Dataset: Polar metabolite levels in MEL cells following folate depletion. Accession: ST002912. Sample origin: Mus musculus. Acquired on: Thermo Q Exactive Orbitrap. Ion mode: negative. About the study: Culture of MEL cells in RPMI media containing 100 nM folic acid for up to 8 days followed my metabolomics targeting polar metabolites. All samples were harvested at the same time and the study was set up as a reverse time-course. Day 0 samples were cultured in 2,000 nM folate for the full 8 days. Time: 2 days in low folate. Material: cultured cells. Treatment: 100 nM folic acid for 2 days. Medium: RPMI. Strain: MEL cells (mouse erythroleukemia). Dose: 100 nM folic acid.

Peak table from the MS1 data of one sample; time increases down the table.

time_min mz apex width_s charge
6.33 369.009 3.0e5 27 -
6.33 256.992 1.6e5 30 -
6.33 233.048 1.5e5 30 -
6.33 73.030 1.4e5 24 -
6.33 384.031 1.1e5 30 -
6.33 389.054 8.2e4 16 -
6.33 381.080 7.9e4 23 -
6.33 89.032 7.6e4 59 -
6.33 170.997 7.4e4 24 -
6.33 363.022 7.4e4 30 -
6.33 129.059 6.7e4 50 -
6.33 287.006 5.3e4 23 -
6.33 91.745 4.7e4 54 -
6.33 210.034 4.4e4 17 -
6.36 187.049 6.0e5 56 -
6.36 214.120 4.0e5 19 -
6.36 193.024 2.6e5 46 -
6.36 261.043 2.2e5 26 -
6.36 118.015 2.1e5 30 -
6.36 192.999 2.0e5 72 -
6.36 129.024 1.9e5 37 -
6.36 481.066 1.8e5 17 -
6.36 387.020 1.7e5 27 -
6.36 162.041 1.2e5 17 -
6.36 287.022 1.2e5 32 -
6.36 363.039 1.1e5 22 -
6.36 463.055 1.0e5 27 -
6.36 124.988 8.6e4 30 -
6.36 112.004 6.9e4 53 -
6.36 325.019 6.8e4 29 -
6.36 198.022 5.2e4 30 -
6.36 118.023 5.0e4 17 -
6.38 88.997 2.0e5 23 -
6.38 116.983 1.3e5 24 -
6.38 250.057 1.3e5 35 -
6.38 211.009 1.0e5 49 -
6.38 305.033 8.9e4 14 -
6.38 251.018 5.8e4 30 -
6.38 128.980 5.5e4 55 -
6.38 91.031 5.2e4 7 -
6.38 343.029 4.8e4 17 -
6.40 83.014 5.1e5 40 -
6.40 165.041 4.2e5 32 -
6.40 385.027 3.8e5 32 -
6.40 148.034 3.2e5 32 -
6.40 112.012 2.5e5 36 -
6.40 226.013 2.2e5 79 -
6.40 89.003 2.1e5 11 -
6.40 187.033 1.8e5 19 -
6.40 190.008 1.7e5 22 -
6.40 271.027 1.2e5 27 -
6.40 213.187 7.9e4 19 -
6.40 229.001 7.9e4 33 -
6.40 390.983 7.6e4 23 -
6.40 174.017 7.0e4 19 -
6.40 152.036 7.0e4 34 -
6.40 517.213 6.6e4 34 -
6.40 154.999 6.4e4 49 -
6.40 186.957 6.2e4 36 -
6.40 136.034 5.2e4 17 -
6.40 457.177 5.0e4 10 -
6.40 155.023 4.9e4 22 -
6.40 386.035 4.7e4 10 -
6.43 115.021 5.1e5 54 -
6.43 401.059 4.0e5 27 1
6.43 255.013 2.5e5 58 -
6.43 382.064 2.1e5 33 -
6.43 216.016 1.3e5 26 -
6.43 127.999 1.2e5 39 -
6.43 156.054 9.8e4 26 -
6.43 166.997 9.4e4 33 -
6.43 212.018 8.7e4 42 -
6.43 308.052 8.5e4 26 -
6.43 227.003 7.6e4 24 -
6.43 340.072 7.1e4 7 -
6.43 316.049 7.1e4 6 -
6.43 121.032 7.0e4 66 -
6.43 186.974 6.5e4 50 -
6.43 113.025 6.0e4 49 -
6.45 367.016 2.2e5 46 -
6.45 382.036 1.5e5 24 -
6.45 181.013 1.4e5 52 -
6.45 393.039 7.6e4 22 -
6.45 272.039 7.6e4 56 -
6.45 153.055 7.3e4 27 -
6.45 136.992 6.9e4 20 -
6.45 275.042 6.8e4 16 -
6.45 257.968 6.8e4 14 -
6.45 251.042 6.7e4 22 -
6.45 89.034 6.5e4 39 -
6.45 377.055 5.8e4 17 -
6.48 228.000 4.2e5 62 -
6.48 321.047 2.9e5 29 -
6.48 280.068 2.6e5 27 -
6.48 409.045 1.8e5 24 -
6.48 217.017 1.3e5 90 -
6.48 306.065 1.2e5 17 -
6.48 191.030 1.0e5 24 -
6.48 103.023 6.4e4 23 -
6.48 173.027 5.7e4 19 -
6.48 144.067 5.3e4 45 -
6.50 175.014 1.4e5 27 -
6.50 156.944 5.4e4 20 -
6.50 112.041 4.7e4 11 -
6.52 189.047 3.8e5 53 -
6.52 306.052 2.0e5 20 -
6.52 291.043 1.6e5 27 -
6.52 254.030 6.3e4 9 -
6.52 408.048 6.0e4 10 -
6.52 144.982 4.3e4 22 -
6.55 94.982 5.3e4 19 -
6.57 89.029 1.8e5 23 -
6.57 100.041 9.7e4 17 -
6.57 171.028 7.7e4 36 -
6.57 394.101 5.1e4 19 -
6.57 233.155 4.9e4 49 -
6.57 325.167 4.3e4 29 -
6.57 313.005 4.0e4 25 -
6.60 234.984 7.9e4 10 -
6.60 158.083 7.2e4 25 -
6.60 208.047 5.9e4 12 -
6.60 91.031 5.3e4 10 -
6.60 146.025 5.0e4 35 -
6.62 220.083 1.1e5 20 -
6.62 211.023 6.5e4 20 -
6.62 113.996 5.0e4 10 -
6.64 172.958 4.6e5 6 -
6.64 293.035 1.1e5 24 -
6.64 280.105 7.3e4 16 -
6.64 179.057 6.3e4 32 -
6.64 90.031 6.1e4 10 -
6.64 284.268 6.1e4 25 -
6.64 211.098 4.6e4 35 -
6.64 135.046 4.6e4 26 -
6.64 189.041 4.5e4 12 -
6.67 396.350 5.9e4 20 -
6.67 389.054 4.2e4 25 -
6.67 127.015 3.2e4 9 -
6.67 145.003 3.2e4 22 -
6.69 222.099 4.7e5 17 -
6.69 89.028 3.1e5 13 -
6.69 242.221 3.0e4 22 -
6.72 135.030 5.0e5 6 -
6.74 353.038 5.6e4 13 -
6.77 125.901 1.5e5 44 -
6.77 285.095 5.1e4 12 -
6.77 159.067 4.2e4 19 -
6.77 156.005 4.1e4 28 -
6.77 125.036 3.6e4 34 -
6.77 405.030 3.4e4 26 -
6.77 170.083 3.2e4 16 -
6.79 100.986 5.8e5 17 -
6.79 207.052 9.5e4 61 -
6.79 182.989 6.9e4 29 -
6.79 517.213 3.6e4 24 -
6.79 272.945 3.2e4 17 -
6.81 150.043 1.9e5 16 -
6.81 156.002 9.2e4 43 -
6.81 156.999 6.7e4 22 -
6.81 122.025 5.0e4 31 -
6.81 112.041 3.5e4 22 -
6.81 149.035 3.4e4 27 -
6.81 351.114 3.4e4 7 -
6.81 429.153 3.2e4 12 -
6.84 179.015 5.7e4 53 -
6.84 233.019 5.1e4 17 -
6.84 173.002 3.6e4 17 -
6.84 191.050 3.3e4 15 -
6.84 85.005 3.2e4 10 -
6.84 151.052 3.1e4 20 -
6.86 129.015 7.9e4 15 -
6.86 134.048 6.5e4 13 -
6.86 175.996 3.8e4 30 -
6.86 123.057 3.6e4 17 -
6.86 209.990 3.1e4 17 -
6.89 250.146 3.1e4 20 -
6.89 176.984 3.1e4 15 -
6.89 204.971 3.0e4 29 -
6.91 243.063 1.2e5 17 -
6.91 451.012 3.6e4 15 -
6.91 277.145 3.0e4 23 -
6.94 89.028 7.2e4 7 -
6.94 187.098 3.8e4 16 -
6.94 213.150 3.4e4 19 -
6.96 132.982 5.6e5 34 -
6.96 135.971 3.2e5 99 1
6.96 254.030 9.7e4 16 -
6.96 263.016 8.5e4 35 -
6.96 129.025 8.0e4 20 -
6.96 254.028 7.5e4 22 -
6.96 254.005 7.0e4 24 -
6.96 310.971 3.3e4 13 -
6.98 137.004 3.7e4 6 -
6.98 230.998 3.5e4 9 -
6.98 257.968 3.2e4 17 -
7.01 417.573 5.8e4 10 -
7.01 127.040 3.2e4 17 -
7.01 242.967 3.2e4 12 -
7.01 258.922 3.1e4 18 -
7.05 99.007 4.2e5 27 -
7.05 156.991 1.2e5 33 -
7.05 117.005 7.7e4 38 -
7.05 221.025 4.8e4 17 -
7.09 129.039 2.7e5 20 -
7.09 125.900 1.8e5 16 -
7.09 132.868 1.6e5 33 -
7.09 134.865 1.0e5 30 -
7.09 296.075 5.1e4 17 -
7.12 201.026 3.7e5 20 1
7.12 217.084 2.4e5 14 -
7.12 159.015 1.1e5 32 -
7.12 149.945 9.0e4 23 -
7.12 143.047 6.2e4 21 -
7.12 240.970 5.0e4 26 -
7.12 199.023 3.4e4 25 -
7.16 292.032 2.9e5 113 1
7.16 147.947 1.8e5 21 -
7.16 183.993 5.2e4 9 -
7.16 147.067 4.8e4 26 -
7.16 201.114 4.3e4 31 -
7.20 338.074 6.2e5 9 1
7.20 279.063 4.1e5 12 1
7.20 100.004 3.7e5 37 -
7.20 319.079 3.3e5 12 -
7.20 176.057 3.2e5 9 -
7.20 72.993 2.4e5 181 -
7.20 213.013 2.0e5 9 -
7.20 134.050 1.6e5 9 -
7.20 210.039 1.3e5 9 -
7.20 283.079 1.1e5 51 -
7.20 280.044 7.7e4 12 -
7.20 103.957 7.3e4 18 -
7.20 322.116 7.0e4 9 -
7.20 236.880 3.3e4 9 -
7.24 192.034 6.2e5 11 1
7.24 260.078 4.3e5 9 -
7.24 150.018 4.3e5 11 -
7.24 247.047 3.1e5 9 -
7.24 116.036 2.4e5 11 -
7.24 171.067 2.2e5 71 -
7.24 187.073 2.0e5 9 -
7.24 189.041 1.4e5 11 -
7.24 275.998 1.2e5 11 -
7.24 187.025 1.1e5 9 -
7.24 74.025 1.1e5 9 -
7.24 121.082 1.0e5 11 -
7.24 233.079 9.6e4 23 -
7.24 271.043 9.4e4 21 -
7.24 126.020 9.4e4 18 -
7.24 137.036 9.3e4 11 -
7.24 256.047 9.1e4 11 -
7.24 173.046 8.7e4 7 -
7.24 114.981 8.1e4 32 -
7.24 142.015 8.1e4 23 -
7.24 324.035 7.7e4 12 -
7.24 175.062 7.5e4 9 -
7.24 239.060 7.2e4 9 -
7.24 103.040 6.5e4 11 -
7.24 216.831 6.4e4 21 -
7.24 379.017 6.1e4 9 -
7.24 501.135 4.6e4 3 -
7.28 136.041 5.0e5 9 -
7.28 125.900 2.6e5 57 -
7.28 146.966 2.5e5 11 -
7.28 270.102 2.4e5 64 -
7.28 281.016 1.5e5 27 -
7.28 214.833 1.5e5 57 -
7.28 212.835 1.4e5 46 -
7.28 272.027 1.2e5 38 -
7.28 183.987 9.1e4 11 -
7.28 223.799 8.3e4 62 -
7.28 219.015 8.1e4 16 -
7.28 221.801 7.3e4 28 -
7.28 202.013 6.5e4 9 -
7.28 194.869 6.1e4 55 -
7.28 177.035 5.8e4 9 -
7.28 405.031 5.4e4 9 -
7.28 225.797 4.6e4 37 -
7.28 164.979 4.4e4 11 -
7.28 215.057 4.0e4 9 -
7.32 75.009 3.8e5 11 -
7.32 114.937 2.8e5 83 -
7.32 116.935 1.8e5 55 -
7.32 164.058 1.4e5 18 -
7.32 130.932 9.6e4 37 -
7.32 331.043 9.4e4 14 -
7.32 284.268 7.3e4 44 -
7.32 185.083 5.0e4 30 -
7.32 309.173 4.3e4 14 -
7.32 152.036 4.2e4 9 -
7.32 245.115 4.2e4 9 -
7.32 157.051 3.2e4 16 -
7.35 173.057 5.6e5 11 -
7.35 194.992 3.0e5 69 -
7.35 187.098 1.5e5 23 -
7.35 290.100 1.4e5 14 -
7.35 240.111 1.2e5 16 -
7.35 238.095 1.0e5 14 -
7.35 326.189 8.7e4 64 -
7.35 369.009 7.3e4 18 -
7.35 118.999 3.8e4 9 -
7.39 116.960 2.9e5 76 -
7.39 213.002 1.5e5 67 -
7.39 151.027 9.4e4 11 -
7.39 384.063 9.0e4 18 -
7.39 114.024 8.2e4 14 -
7.39 151.002 6.9e4 50 -
7.39 353.037 6.6e4 23 -
7.39 155.047 6.5e4 14 -
7.39 261.007 6.1e4 23 -
7.39 372.027 5.7e4 11 -
7.39 98.967 4.9e4 39 -
7.39 335.044 4.5e4 18 -
7.39 429.153 4.4e4 23 -
7.39 365.085 4.3e4 9 -
7.39 117.056 4.2e4 27 -
7.39 206.047 3.8e4 11 -
7.39 127.040 3.5e4 9 -
7.43 294.994 5.9e5 27 -
7.43 390.038 2.9e5 25 -
7.43 144.976 2.6e5 76 -
7.43 373.023 2.4e5 16 -
7.43 191.029 1.4e5 9 -
7.43 232.925 1.2e5 9 -
7.43 115.053 1.1e5 16 -
7.43 392.049 1.0e5 73 -
7.43 312.173 9.5e4 71 -
7.43 455.099 6.9e4 9 -
7.43 407.064 6.0e4 14 -
7.43 131.072 5.6e4 85 -
7.43 188.025 5.4e4 11 -
7.43 229.997 4.7e4 9 -
7.43 190.949 4.2e4 16 -
7.43 392.575 3.9e4 9 -
7.43 267.234 3.8e4 14 -
7.43 86.025 3.6e4 16 -
7.43 163.113 3.6e4 18 -
7.43 141.020 3.5e4 21 -
7.47 784.157 5.6e5 16 1
7.47 391.573 4.0e5 18 2
7.47 152.981 2.8e5 41 -
7.47 96.978 2.2e5 16 -
7.47 212.018 1.2e5 74 -
7.47 126.905 1.1e5 11 -
7.47 142.051 1.1e5 32 -
7.47 114.051 8.9e4 9 -
7.47 114.089 8.3e4 11 -
7.47 376.120 7.5e4 16 -
7.47 119.067 7.1e4 11 -
7.47 114.015 6.3e4 14 -
7.47 154.050 5.2e4 16 -
7.47 122.025 5.1e4 50 -
7.47 408.048 4.9e4 21 -
7.47 237.077 4.9e4 9 -
7.47 168.955 4.1e4 9 -
7.47 187.062 3.8e4 32 -
7.47 274.021 3.3e4 11 -
7.47 373.972 3.2e4 11 -
7.51 390.050 2.4e5 41 -
7.51 293.998 1.7e5 16 -
7.51 191.011 1.2e5 14 -
7.51 191.012 1.1e5 21 -
7.51 114.097 7.6e4 16 -
7.51 154.088 6.4e4 69 -
7.51 157.051 5.9e4 21 -
7.51 389.054 5.6e4 46 -
7.51 113.996 5.1e4 14 -
7.51 112.004 4.7e4 16 -
7.51 94.984 4.5e4 14 -
7.51 233.155 4.3e4 41 -
7.51 365.056 3.9e4 9 -
7.51 580.260 3.5e4 9 -
7.54 103.999 3.2e5 76 -
7.54 336.328 1.1e5 69 -
7.54 228.052 9.3e4 14 -
7.54 191.108 7.3e4 11 -
7.54 230.079 6.6e4 14 -
7.54 187.109 5.4e4 11 -
7.54 112.041 5.3e4 25 -
7.54 277.145 3.8e4 18 -
7.54 191.091 3.4e4 14 -
7.54 279.100 3.2e4 9 -
7.58 372.972 2.3e5 69 -
7.58 167.058 5.8e4 44 -
7.58 137.987 5.2e4 14 -
7.58 155.072 5.0e4 11 -
7.58 163.062 4.7e4 53 -
7.58 216.831 4.5e4 9 -
7.58 238.128 4.1e4 16 -
7.58 125.036 3.9e4 9 -
7.58 137.025 3.8e4 18 -
7.58 129.059 3.5e4 18 -
7.62 122.968 2.0e5 39 -
7.62 129.015 1.1e5 11 -
7.62 137.036 6.3e4 18 -
7.62 235.171 5.8e4 25 -
7.62 221.801 5.6e4 18 -
7.62 221.155 4.8e4 23 -
7.62 93.035 4.2e4 53 -
7.62 190.931 3.8e4 14 -
